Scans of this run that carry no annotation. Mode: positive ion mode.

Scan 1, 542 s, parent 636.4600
m=89.0579 h=38; m=131.0719 h=13; m=136.9300 h=11; m=169.0677 h=14; m=241.0072 h=12; m=451.3935 h=15; m=499.9528 h=13; m=516.5280 h=14; m=619.3917 h=100; m=622.8851 h=16

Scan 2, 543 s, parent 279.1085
m=149.0227 h=100; m=153.9521 h=65; m=158.9739 h=27; m=171.0350 h=33; m=176.9843 h=49; m=178.9997 h=26; m=194.9958 h=54; m=202.0987 h=31; m=202.9998 h=41; m=219.0561 h=50

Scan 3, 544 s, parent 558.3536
m=143.0267 h=28; m=168.0515 h=12; m=168.0617 h=9; m=169.0664 h=11; m=183.0839 h=13; m=201.0932 h=47; m=496.3199 h=25; m=497.3212 h=11; m=514.3284 h=100; m=515.3367 h=12

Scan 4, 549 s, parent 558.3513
m=118.0847 h=14; m=169.0674 h=23; m=183.0786 h=14; m=183.0863 h=24; m=201.0931 h=48; m=496.3280 h=44; m=497.3171 h=26; m=514.3104 h=26; m=514.3362 h=100; m=515.3322 h=54

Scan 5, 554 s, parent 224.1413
m=79.0562 h=24; m=91.0545 h=64; m=93.0687 h=74; m=118.9405 h=10; m=121.0655 h=42; m=165.0565 h=100; m=165.0827 h=9; m=166.0594 h=30; m=182.0694 h=10; m=201.1408 h=9

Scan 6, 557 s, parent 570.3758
m=86.0965 h=9; m=124.9965 h=8; m=184.0711 h=100; m=184.1039 h=7; m=185.0706 h=6; m=351.2545 h=5; m=352.9155 h=6; m=412.2070 h=6; m=452.2320 h=10; m=552.3292 h=9

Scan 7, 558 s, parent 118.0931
m=89.8750 h=7; m=90.0478 h=13; m=94.0186 h=7; m=105.0442 h=24; m=118.0956 h=100

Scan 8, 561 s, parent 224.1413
m=79.0544 h=27; m=91.0534 h=43; m=93.0684 h=67; m=107.0905 h=12; m=119.0523 h=23; m=120.0523 h=10; m=121.0636 h=49; m=165.0562 h=100; m=165.0787 h=11; m=166.0554 h=21

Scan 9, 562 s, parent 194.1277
m=79.0524 h=21; m=89.0374 h=17; m=102.0456 h=12; m=105.0686 h=51; m=107.0477 h=28; m=110.0782 h=12; m=119.9527 h=13; m=133.0650 h=21; m=134.0703 h=21; m=135.0446 h=100

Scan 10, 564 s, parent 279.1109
m=135.9467 h=25; m=149.0230 h=100; m=149.0385 h=21; m=154.9675 h=23; m=176.9839 h=44; m=178.9976 h=22; m=194.9954 h=49; m=219.0567 h=65; m=236.0385 h=22; m=238.0500 h=23

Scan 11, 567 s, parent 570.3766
m=104.1081 h=17; m=158.0548 h=9; m=184.0722 h=100; m=184.1024 h=13; m=229.1451 h=10; m=402.8142 h=10; m=412.2138 h=12; m=552.3304 h=10; m=553.3376 h=11; m=570.3716 h=12

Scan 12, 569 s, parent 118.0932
m=83.9295 h=64; m=87.0103 h=100; m=106.9401 h=57

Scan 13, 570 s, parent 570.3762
m=125.0001 h=11; m=184.0733 h=100; m=197.1250 h=7; m=238.1544 h=8; m=273.8639 h=7; m=363.0968 h=7; m=403.2244 h=7; m=412.2026 h=13; m=415.9074 h=9; m=552.3232 h=16

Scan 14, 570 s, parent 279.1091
m=121.0300 h=19; m=149.0223 h=100; m=153.9616 h=18; m=176.9828 h=53; m=184.0858 h=19; m=202.0996 h=21; m=203.0016 h=19; m=205.0143 h=16; m=219.0541 h=20; m=219.0635 h=26

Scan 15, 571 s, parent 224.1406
m=91.0537 h=51; m=92.0607 h=9; m=93.0696 h=61; m=93.0781 h=25; m=103.0548 h=17; m=121.0610 h=62; m=130.0434 h=10; m=164.9313 h=9; m=165.0562 h=100; m=166.0557 h=31

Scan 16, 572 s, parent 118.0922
m=102.9523 h=48; m=104.8826 h=11; m=105.0386 h=100

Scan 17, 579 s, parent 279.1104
m=118.0845 h=20; m=149.0224 h=100; m=153.9540 h=27; m=173.0523 h=22; m=176.9828 h=79; m=176.9995 h=27; m=201.0480 h=36; m=202.9924 h=20; m=203.0029 h=36; m=219.0554 h=30

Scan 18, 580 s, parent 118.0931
m=74.9389 h=90; m=96.0092 h=68; m=97.0485 h=85; m=105.0363 h=100

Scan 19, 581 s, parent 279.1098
m=148.9861 h=57; m=149.0222 h=100; m=153.9580 h=53; m=158.9719 h=29; m=173.0509 h=30; m=176.9857 h=65; m=177.9842 h=46; m=195.9988 h=31; m=203.0021 h=39; m=219.0563 h=95

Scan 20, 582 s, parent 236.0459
m=104.0471 h=26; m=125.0020 h=100; m=137.0393 h=22; m=156.0825 h=25; m=158.9818 h=27; m=175.0162 h=54; m=176.9838 h=52; m=190.9265 h=27; m=192.9753 h=25; m=193.0344 h=70

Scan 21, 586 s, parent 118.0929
m=76.1099 h=32; m=91.0559 h=58; m=105.0520 h=100; m=105.9214 h=26; m=113.9438 h=26

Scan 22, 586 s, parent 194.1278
m=78.9947 h=6; m=105.0683 h=16; m=107.0483 h=24; m=108.0622 h=6; m=117.0366 h=6; m=119.0457 h=5; m=134.0700 h=5; m=135.0444 h=100; m=136.0483 h=5; m=138.0626 h=5

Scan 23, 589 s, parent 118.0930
m=74.0263 h=22; m=91.0559 h=100; m=111.9865 h=78; m=113.9618 h=100; m=115.0068 h=70

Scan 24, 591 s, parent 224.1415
m=91.0563 h=82; m=92.0599 h=28; m=93.0687 h=89; m=108.0225 h=10; m=119.0497 h=13; m=121.0661 h=69; m=155.9735 h=11; m=163.0384 h=15; m=165.0548 h=100; m=166.0565 h=14

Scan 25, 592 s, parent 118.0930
m=71.0138 h=23; m=91.0544 h=43; m=96.0332 h=81; m=103.0253 h=13; m=105.0347 h=62; m=113.9626 h=100

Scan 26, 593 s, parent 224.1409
m=91.0539 h=91; m=91.0633 h=22; m=93.0707 h=74; m=94.0751 h=15; m=119.0477 h=14; m=121.0657 h=43; m=135.0404 h=12; m=163.0406 h=27; m=165.0573 h=100; m=224.1390 h=17

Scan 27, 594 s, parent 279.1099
m=118.9409 h=27; m=121.0273 h=25; m=148.9869 h=46; m=149.0235 h=100; m=150.0262 h=28; m=153.9535 h=36; m=162.9690 h=25; m=162.9731 h=26; m=176.9848 h=63; m=219.0618 h=51

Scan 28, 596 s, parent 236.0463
m=88.9698 h=43; m=125.0032 h=100; m=148.9889 h=49; m=158.9741 h=47; m=165.0303 h=53; m=175.0174 h=45; m=176.9814 h=36; m=181.0360 h=29; m=193.1348 h=28; m=219.8729 h=32

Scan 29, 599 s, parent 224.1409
m=91.0544 h=27; m=92.0607 h=6; m=93.0679 h=48; m=94.0736 h=8; m=103.0555 h=12; m=121.0652 h=30; m=148.9631 h=5; m=165.0544 h=100; m=165.0772 h=9; m=167.0689 h=7

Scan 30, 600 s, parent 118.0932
m=87.9008 h=34; m=96.0392 h=62; m=96.9881 h=18; m=104.9343 h=68; m=105.0379 h=57; m=108.0606 h=61; m=111.9217 h=16; m=113.9618 h=46; m=115.9626 h=100

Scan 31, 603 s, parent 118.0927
m=87.0589 h=42; m=97.0424 h=27; m=105.0385 h=100; m=105.1006 h=20; m=107.1048 h=12

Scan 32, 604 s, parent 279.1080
m=133.0186 h=29; m=136.9520 h=23; m=149.0253 h=100; m=153.9561 h=43; m=176.9850 h=94; m=177.9809 h=21; m=178.9985 h=22; m=196.0070 h=32; m=201.0425 h=44; m=219.0600 h=37

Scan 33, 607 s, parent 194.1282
m=103.0562 h=13; m=107.0430 h=16; m=107.0503 h=17; m=109.9048 h=9; m=119.0858 h=9; m=123.9623 h=13; m=133.0643 h=25; m=135.0435 h=100; m=146.9669 h=10; m=151.0423 h=9

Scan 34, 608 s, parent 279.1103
m=118.9404 h=47; m=135.9457 h=31; m=136.9521 h=78; m=148.9899 h=35; m=149.0223 h=100; m=150.0239 h=25; m=153.9597 h=40; m=176.9847 h=42; m=205.0078 h=24; m=219.0594 h=74

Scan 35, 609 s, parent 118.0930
m=79.0723 h=37; m=92.9544 h=35; m=95.0411 h=77; m=97.9645 h=100; m=100.0850 h=84; m=100.8937 h=14; m=105.0363 h=79; m=112.9671 h=72; m=113.9634 h=67

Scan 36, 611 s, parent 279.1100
m=118.9432 h=20; m=149.0222 h=100; m=150.0276 h=25; m=158.9730 h=29; m=176.9831 h=72; m=178.9966 h=25; m=194.9953 h=18; m=201.0467 h=30; m=205.0114 h=22; m=219.0583 h=44

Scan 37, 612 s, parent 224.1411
m=91.0544 h=62; m=93.0695 h=82; m=103.0534 h=23; m=121.0652 h=58; m=127.0426 h=10; m=145.0653 h=11; m=152.9499 h=11; m=165.0557 h=100; m=166.0615 h=14; m=177.0533 h=15

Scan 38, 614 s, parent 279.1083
m=121.0331 h=21; m=136.9528 h=33; m=149.0224 h=55; m=158.9730 h=17; m=176.9821 h=100; m=177.0025 h=29; m=177.9876 h=17; m=197.0112 h=20; m=201.0469 h=20; m=219.0592 h=29

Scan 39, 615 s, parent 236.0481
m=90.9471 h=53; m=95.0486 h=32; m=106.9923 h=28; m=125.0018 h=73; m=125.0181 h=29; m=133.1051 h=41; m=152.9958 h=40; m=160.9839 h=28; m=176.9842 h=86; m=193.0327 h=100

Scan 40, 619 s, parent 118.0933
m=79.9527 h=9; m=86.9675 h=5; m=89.9418 h=17; m=105.0383 h=100

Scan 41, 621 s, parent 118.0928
m=72.9423 h=63; m=106.9417 h=45; m=109.0144 h=100; m=113.9716 h=55

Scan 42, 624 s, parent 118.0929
m=86.0108 h=45; m=90.9025 h=20; m=96.0077 h=62; m=98.9838 h=15; m=105.0417 h=100; m=105.9514 h=49; m=113.9634 h=42

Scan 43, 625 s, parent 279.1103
m=135.9450 h=28; m=149.0233 h=100; m=153.9537 h=26; m=173.0507 h=34; m=176.9853 h=54; m=179.0024 h=24; m=201.0456 h=30; m=201.0600 h=20; m=202.9990 h=33; m=219.0594 h=49

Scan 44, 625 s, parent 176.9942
m=92.8983 h=12; m=106.8989 h=16; m=107.0018 h=12; m=111.0650 h=16; m=113.9944 h=14; m=119.9611 h=10; m=125.0010 h=14; m=137.0388 h=100; m=141.9861 h=12; m=151.9732 h=15

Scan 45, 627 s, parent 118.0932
m=88.0458 h=54; m=96.8962 h=20; m=105.0396 h=100; m=108.0447 h=40; m=114.0451 h=58

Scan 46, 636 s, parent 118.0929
m=102.9445 h=23; m=105.0363 h=30; m=110.0574 h=14; m=111.9881 h=24; m=112.9557 h=7; m=113.9650 h=14; m=118.0963 h=100

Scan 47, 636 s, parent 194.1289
m=79.0750 h=12; m=91.0552 h=31; m=105.0692 h=31; m=107.0471 h=23; m=130.9632 h=13; m=133.1057 h=13; m=135.0404 h=100; m=135.0509 h=55; m=138.0329 h=16; m=149.0976 h=11

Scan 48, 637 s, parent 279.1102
m=136.9538 h=31; m=149.0223 h=100; m=150.0265 h=20; m=158.9726 h=20; m=176.9846 h=100; m=178.9955 h=17; m=179.0145 h=14; m=201.0454 h=23; m=219.0567 h=52; m=242.9659 h=13

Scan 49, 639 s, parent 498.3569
m=109.1014 h=5; m=121.0332 h=4; m=133.0978 h=8; m=199.1329 h=100; m=199.1535 h=13; m=200.1391 h=5; m=222.1121 h=4; m=331.2092 h=10; m=375.2291 h=5; m=463.2873 h=8

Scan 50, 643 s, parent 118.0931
m=95.9537 h=100; m=105.0379 h=59; m=105.0959 h=41

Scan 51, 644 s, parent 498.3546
m=109.1032 h=9; m=199.1325 h=100; m=199.1550 h=7; m=199.1677 h=5; m=200.1367 h=7; m=331.1993 h=5; m=463.2886 h=15; m=481.2982 h=6

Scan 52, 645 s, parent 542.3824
m=89.0579 h=6; m=109.1087 h=7; m=172.9513 h=6; m=199.1349 h=100; m=199.1724 h=6; m=200.1344 h=10; m=243.1642 h=10; m=419.2676 h=5; m=482.1541 h=5; m=507.3138 h=27

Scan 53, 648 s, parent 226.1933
m=91.0526 h=44; m=93.0706 h=33; m=109.0527 h=10; m=113.9687 h=11; m=121.0638 h=42; m=122.0677 h=21; m=165.0551 h=100; m=166.0583 h=21; m=168.0580 h=10; m=224.1301 h=97

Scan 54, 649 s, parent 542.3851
m=183.1384 h=5; m=199.1317 h=100; m=199.1582 h=8; m=200.1324 h=11; m=243.1582 h=13; m=331.2068 h=9; m=343.8351 h=4; m=376.2357 h=7; m=419.2639 h=4; m=507.3107 h=11

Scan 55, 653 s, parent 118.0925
m=85.1060 h=30; m=86.0988 h=76; m=103.0765 h=94; m=113.9634 h=70; m=115.9642 h=100; m=115.9807 h=79

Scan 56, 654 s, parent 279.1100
m=136.9495 h=42; m=148.9942 h=27; m=149.0202 h=56; m=153.9532 h=52; m=158.9758 h=30; m=162.9677 h=29; m=176.9848 h=100; m=179.0015 h=34; m=201.0468 h=41; m=219.0543 h=84

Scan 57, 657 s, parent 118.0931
m=91.0582 h=67; m=105.0535 h=24; m=118.0959 h=100

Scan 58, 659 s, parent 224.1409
m=77.0396 h=12; m=91.0523 h=58; m=92.0587 h=23; m=93.0684 h=89; m=94.0738 h=13; m=103.0670 h=12; m=119.0490 h=18; m=121.0611 h=30; m=165.0538 h=100; m=166.0559 h=30

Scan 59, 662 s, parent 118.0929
m=72.9345 h=72; m=91.0558 h=74; m=100.9460 h=92; m=105.0175 h=100; m=105.0379 h=59

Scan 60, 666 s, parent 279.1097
m=135.9473 h=39; m=149.0222 h=85; m=153.9537 h=41; m=176.9850 h=100; m=177.9787 h=45; m=197.0135 h=24; m=201.0448 h=50; m=202.9971 h=31; m=205.0118 h=28; m=219.0567 h=75

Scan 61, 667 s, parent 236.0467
m=78.9974 h=22; m=121.0997 h=38; m=125.0015 h=100; m=147.0207 h=30; m=149.0603 h=22; m=152.9788 h=23; m=166.0296 h=22; m=176.9839 h=80; m=177.0063 h=33; m=193.0242 h=30

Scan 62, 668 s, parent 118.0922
m=83.8663 h=22; m=97.0198 h=34; m=105.0369 h=56; m=113.9658 h=71; m=118.0942 h=100

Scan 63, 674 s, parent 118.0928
m=84.1189 h=26; m=86.0676 h=32; m=88.9313 h=100; m=105.0394 h=97; m=111.0763 h=32; m=115.0724 h=35

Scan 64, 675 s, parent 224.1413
m=81.0805 h=10; m=91.0548 h=33; m=93.0699 h=77; m=95.0486 h=11; m=121.0640 h=28; m=121.0743 h=12; m=157.0043 h=10; m=163.0395 h=9; m=165.0539 h=100; m=166.0560 h=36

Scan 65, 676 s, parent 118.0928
m=89.8707 h=41; m=91.0529 h=37; m=96.9565 h=34; m=97.0101 h=86; m=105.0386 h=100; m=113.9667 h=32; m=114.0451 h=56; m=114.9592 h=17; m=115.9626 h=38

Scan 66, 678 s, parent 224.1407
m=91.0545 h=90; m=92.0609 h=14; m=93.0713 h=60; m=119.0524 h=13; m=121.0644 h=65; m=121.0839 h=17; m=147.1117 h=10; m=149.0229 h=11; m=165.0563 h=100; m=165.0815 h=16

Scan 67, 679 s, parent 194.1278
m=89.0403 h=13; m=91.0573 h=12; m=105.0682 h=59; m=107.0503 h=82; m=108.0538 h=19; m=133.0635 h=28; m=135.0448 h=100; m=136.0465 h=19; m=170.9119 h=11; m=177.0744 h=13

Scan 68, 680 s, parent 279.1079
m=149.0229 h=78; m=149.0370 h=27; m=150.9667 h=38; m=153.9555 h=72; m=173.0479 h=25; m=176.9836 h=100; m=178.9792 h=23; m=178.9997 h=39; m=201.0446 h=26; m=219.0534 h=68

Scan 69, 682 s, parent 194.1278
m=105.0690 h=43; m=107.0501 h=67; m=118.0372 h=16; m=131.0871 h=11; m=133.0614 h=32; m=134.0640 h=21; m=135.0441 h=100; m=135.0781 h=13; m=136.0429 h=15; m=194.1245 h=35

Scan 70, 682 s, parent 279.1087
m=136.9516 h=40; m=149.0249 h=64; m=149.9862 h=24; m=153.9552 h=55; m=158.9744 h=35; m=176.9842 h=100; m=178.9996 h=34; m=201.0455 h=26; m=219.0560 h=47; m=238.0549 h=24

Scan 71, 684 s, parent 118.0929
m=72.9384 h=38; m=96.0092 h=41; m=104.9422 h=49; m=105.0426 h=38; m=106.0176 h=48; m=107.0208 h=42; m=113.9645 h=100; m=114.0435 h=42; m=115.9671 h=41; m=115.9790 h=42

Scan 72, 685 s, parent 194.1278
m=91.0536 h=12; m=93.9548 h=8; m=106.0721 h=13; m=107.0475 h=52; m=113.9634 h=7; m=133.0643 h=11; m=135.0428 h=100; m=135.0653 h=13; m=136.0465 h=9; m=138.0673 h=10

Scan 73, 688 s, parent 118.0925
m=91.0529 h=42; m=95.0158 h=22; m=104.9437 h=28; m=106.0144 h=48; m=113.9594 h=100; m=116.0087 h=35

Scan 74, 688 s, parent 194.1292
m=104.0564 h=10; m=105.0424 h=18; m=105.0699 h=53; m=107.0494 h=40; m=107.9477 h=11; m=119.0491 h=31; m=133.0686 h=11; m=135.0441 h=100; m=148.9874 h=12; m=155.9926 h=13

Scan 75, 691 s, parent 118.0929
m=95.0098 h=65; m=101.9405 h=54; m=113.9650 h=33; m=114.9797 h=100; m=114.9903 h=24

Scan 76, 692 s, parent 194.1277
m=90.0449 h=9; m=91.0522 h=18; m=100.0773 h=11; m=103.0569 h=11; m=105.0687 h=38; m=107.0473 h=47; m=124.9993 h=10; m=133.0683 h=37; m=135.0428 h=100; m=135.0725 h=10

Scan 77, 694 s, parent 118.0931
m=72.9358 h=54; m=96.0332 h=83; m=100.0498 h=100; m=105.0363 h=98; m=114.0418 h=71

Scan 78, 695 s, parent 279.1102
m=148.9862 h=49; m=149.0208 h=32; m=150.9774 h=32; m=176.9846 h=100; m=177.9821 h=24; m=178.9985 h=26; m=201.0468 h=40; m=205.0072 h=25; m=219.0590 h=87; m=238.0566 h=26

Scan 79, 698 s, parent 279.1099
m=121.0286 h=24; m=149.0218 h=60; m=153.9579 h=39; m=158.9743 h=24; m=176.9860 h=100; m=177.9924 h=26; m=179.0006 h=24; m=194.9936 h=35; m=201.0459 h=20; m=219.0581 h=60

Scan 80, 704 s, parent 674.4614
m=185.0973 h=100; m=185.1163 h=18; m=186.1060 h=14; m=223.1720 h=5; m=230.0915 h=6; m=482.5777 h=5; m=519.0322 h=6; m=572.6018 h=5; m=591.7005 h=5; m=632.4589 h=5

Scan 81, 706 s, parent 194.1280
m=105.0690 h=31; m=106.0731 h=13; m=107.0525 h=43; m=108.0504 h=14; m=133.0638 h=16; m=133.0682 h=24; m=134.0672 h=14; m=135.0428 h=100; m=136.0466 h=21; m=164.9902 h=7

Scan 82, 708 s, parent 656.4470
m=95.0904 h=23; m=182.0570 h=24; m=343.6966 h=24; m=411.3276 h=23; m=552.3439 h=30; m=612.4071 h=100; m=612.4133 h=91; m=612.4377 h=44; m=612.8470 h=23; m=613.4277 h=55

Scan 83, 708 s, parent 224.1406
m=79.0538 h=8; m=91.0554 h=35; m=93.0696 h=27; m=114.9624 h=6; m=119.0691 h=5; m=121.0671 h=35; m=165.0554 h=100; m=166.0616 h=7; m=196.0925 h=6; m=199.9462 h=7

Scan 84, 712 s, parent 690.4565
m=118.0844 h=10; m=183.0816 h=19; m=201.0919 h=100; m=202.0980 h=29; m=246.0916 h=9; m=628.3909 h=6; m=628.4220 h=11; m=629.4178 h=8; m=646.4266 h=12; m=690.4624 h=7

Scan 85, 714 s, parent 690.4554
m=118.0901 h=5; m=183.0811 h=30; m=184.0911 h=5; m=201.0928 h=100; m=202.0991 h=12; m=246.0910 h=6; m=628.4129 h=10; m=646.4295 h=9

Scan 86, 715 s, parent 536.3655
m=184.0718 h=100; m=184.0903 h=13; m=184.0977 h=11; m=185.0757 h=17; m=403.8860 h=6; m=518.3241 h=52; m=518.3544 h=16; m=519.3203 h=13

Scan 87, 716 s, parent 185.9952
m=102.9588 h=30; m=116.9736 h=32; m=118.9612 h=47; m=119.9743 h=40; m=134.9603 h=47; m=135.9715 h=47; m=139.0338 h=31; m=148.9612 h=100; m=150.9558 h=34; m=150.9648 h=30

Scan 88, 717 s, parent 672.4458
m=118.0863 h=15; m=143.0276 h=19; m=488.2554 h=9; m=610.4112 h=41; m=611.4069 h=19; m=612.3986 h=8; m=628.3737 h=9; m=628.4129 h=100; m=628.4673 h=10; m=629.4167 h=43

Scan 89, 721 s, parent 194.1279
m=105.0690 h=33; m=107.0485 h=44; m=125.0010 h=10; m=133.0641 h=40; m=133.1057 h=9; m=134.0659 h=16; m=135.0413 h=100; m=136.0429 h=8; m=161.9701 h=9; m=192.1395 h=11

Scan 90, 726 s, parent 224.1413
m=91.0546 h=91; m=93.0694 h=59; m=94.0750 h=12; m=119.0485 h=19; m=121.0649 h=35; m=132.9610 h=11; m=165.0563 h=100; m=165.0728 h=18; m=166.0636 h=16; m=177.9562 h=19

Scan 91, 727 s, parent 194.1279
m=95.0486 h=10; m=105.0681 h=28; m=105.0912 h=10; m=107.0487 h=54; m=117.9608 h=9; m=135.0437 h=100; m=136.0554 h=9; m=138.0680 h=9; m=149.0023 h=9; m=190.9657 h=14

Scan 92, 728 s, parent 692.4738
m=183.0785 h=42; m=184.0959 h=13; m=201.0928 h=100; m=202.0924 h=24; m=346.2470 h=12; m=425.8360 h=15; m=532.7371 h=13; m=631.4397 h=12; m=648.1147 h=14; m=649.4341 h=12

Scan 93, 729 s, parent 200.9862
m=84.9610 h=100; m=116.9918 h=19; m=132.9856 h=19; m=132.9949 h=18; m=133.9748 h=29; m=141.9606 h=18; m=150.9784 h=18; m=151.9675 h=19; m=159.9641 h=37; m=179.9521 h=19

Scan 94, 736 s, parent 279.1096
m=149.0209 h=53; m=149.9843 h=23; m=171.0120 h=18; m=176.9844 h=100; m=177.9763 h=21; m=178.9989 h=26; m=197.0060 h=23; m=197.0175 h=17; m=219.0556 h=30; m=219.0668 h=17

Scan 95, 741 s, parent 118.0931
m=78.9294 h=100; m=107.9779 h=64; m=108.9089 h=86; m=114.1269 h=32

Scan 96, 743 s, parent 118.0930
m=71.0447 h=12; m=85.0057 h=60; m=90.9463 h=42; m=102.0456 h=21; m=116.1093 h=37; m=118.0964 h=100

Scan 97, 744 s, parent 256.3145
m=115.9642 h=14; m=133.9751 h=25; m=144.1749 h=100; m=176.9850 h=30; m=228.8841 h=22; m=228.8946 h=21; m=233.8969 h=40; m=240.1381 h=14; m=251.9098 h=31; m=253.9079 h=25

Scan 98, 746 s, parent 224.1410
m=91.0541 h=59; m=93.0688 h=60; m=103.0501 h=10; m=121.0270 h=15; m=121.0638 h=48; m=149.0233 h=69; m=163.0757 h=12; m=165.0556 h=100; m=165.0700 h=20; m=166.0564 h=18

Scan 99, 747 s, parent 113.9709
m=72.9319 h=48; m=83.1040 h=31; m=90.9594 h=56; m=98.0069 h=100; m=103.9487 h=61; m=107.0224 h=54

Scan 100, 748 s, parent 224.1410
m=91.0545 h=56; m=93.0699 h=63; m=103.0553 h=16; m=107.0485 h=18; m=119.0478 h=37; m=121.0639 h=66; m=148.9587 h=14; m=149.0214 h=69; m=165.0561 h=100; m=166.0515 h=17

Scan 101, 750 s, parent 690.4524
m=118.0876 h=44; m=143.0276 h=29; m=183.0851 h=28; m=201.0934 h=100; m=202.1013 h=81; m=246.0908 h=70; m=246.1043 h=26; m=533.3221 h=32; m=636.3692 h=26; m=646.4259 h=33

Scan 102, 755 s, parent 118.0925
m=74.9358 h=57; m=89.0801 h=13; m=91.0544 h=21; m=97.0047 h=30; m=105.0395 h=100; m=106.9448 h=31

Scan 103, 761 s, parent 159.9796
m=84.9338 h=13; m=99.9793 h=14; m=102.9662 h=10; m=105.9781 h=17; m=118.9688 h=17; m=130.9790 h=16; m=133.9746 h=19; m=148.0303 h=17; m=148.9634 h=100; m=156.9635 h=13

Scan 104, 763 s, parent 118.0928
m=87.0017 h=78; m=97.0077 h=100; m=97.0213 h=69; m=113.9781 h=75

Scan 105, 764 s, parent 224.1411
m=91.0547 h=100; m=93.0679 h=54; m=103.0526 h=19; m=119.0490 h=12; m=121.0644 h=43; m=153.9796 h=14; m=161.9701 h=13; m=165.0560 h=87; m=171.9725 h=14; m=179.9821 h=23

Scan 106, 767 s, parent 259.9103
m=84.9656 h=28; m=148.9901 h=39; m=159.9674 h=38; m=173.9956 h=27; m=176.9829 h=100; m=177.0040 h=26; m=177.9544 h=43; m=177.9836 h=77; m=235.8990 h=50; m=236.8780 h=44

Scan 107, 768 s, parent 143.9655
m=84.9593 h=100; m=98.0994 h=21; m=102.9736 h=52; m=113.9650 h=24; m=116.9718 h=64; m=119.8420 h=9; m=121.9595 h=47; m=121.9690 h=80; m=122.9352 h=21

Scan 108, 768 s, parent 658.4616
m=127.0355 h=28; m=185.0910 h=11; m=185.1000 h=18; m=186.1032 h=71; m=230.0954 h=100; m=231.0966 h=15; m=436.7660 h=11; m=578.4093 h=20; m=579.4062 h=19; m=623.4102 h=27

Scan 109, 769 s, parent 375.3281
m=179.0858 h=68; m=192.9058 h=59; m=204.8945 h=59; m=207.8589 h=68; m=213.8769 h=85; m=248.9024 h=75; m=274.9426 h=86; m=310.8513 h=100; m=340.0566 h=66; m=356.3205 h=93

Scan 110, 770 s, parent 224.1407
m=91.0538 h=67; m=93.0651 h=12; m=106.0662 h=15; m=114.9551 h=13; m=120.0467 h=18; m=121.0616 h=23; m=165.0538 h=100; m=166.0618 h=28; m=176.1427 h=13; m=177.1490 h=14

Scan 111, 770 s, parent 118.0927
m=76.9348 h=61; m=83.9308 h=61; m=91.0631 h=100; m=108.9121 h=48; m=115.1217 h=33; m=116.1110 h=73

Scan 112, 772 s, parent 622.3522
m=121.0988 h=38; m=133.1021 h=33; m=162.0235 h=40; m=245.0588 h=43; m=245.1562 h=53; m=308.0924 h=53; m=315.2313 h=80; m=493.2711 h=100; m=547.3042 h=32; m=622.3492 h=62

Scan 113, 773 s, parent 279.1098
m=149.0244 h=100; m=171.0309 h=25; m=173.0518 h=29; m=176.9806 h=50; m=177.9802 h=36; m=196.0024 h=23; m=201.0446 h=70; m=203.0033 h=54; m=219.0587 h=23; m=249.9603 h=18

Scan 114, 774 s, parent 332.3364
m=210.9215 h=10; m=225.8891 h=9; m=269.9196 h=8; m=276.8712 h=12; m=283.8962 h=12; m=286.8834 h=32; m=296.2961 h=100; m=297.2967 h=13; m=314.3032 h=57; m=315.3039 h=26

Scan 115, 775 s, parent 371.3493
m=100.0773 h=13; m=151.9845 h=14; m=208.0532 h=13; m=260.9725 h=15; m=268.2617 h=100; m=269.2656 h=18; m=277.2129 h=14; m=307.9619 h=14; m=316.1392 h=16; m=346.9253 h=14

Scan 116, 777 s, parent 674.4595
m=183.0838 h=24; m=184.0906 h=31; m=201.0934 h=79; m=202.1005 h=70; m=246.0910 h=100; m=594.4158 h=37; m=638.3923 h=25; m=638.3994 h=37; m=638.4089 h=31; m=639.3885 h=23

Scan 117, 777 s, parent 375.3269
m=207.1158 h=66; m=209.1325 h=82; m=218.8948 h=84; m=220.8840 h=59; m=223.1525 h=48; m=228.8876 h=56; m=235.1568 h=100; m=249.1637 h=93; m=277.2140 h=59; m=310.8515 h=64

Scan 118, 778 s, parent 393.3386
m=133.9743 h=27; m=149.0210 h=42; m=175.1040 h=26; m=195.1131 h=39; m=233.1362 h=27; m=276.2761 h=56; m=375.2966 h=100; m=375.3759 h=23; m=376.3304 h=35; m=391.2249 h=23
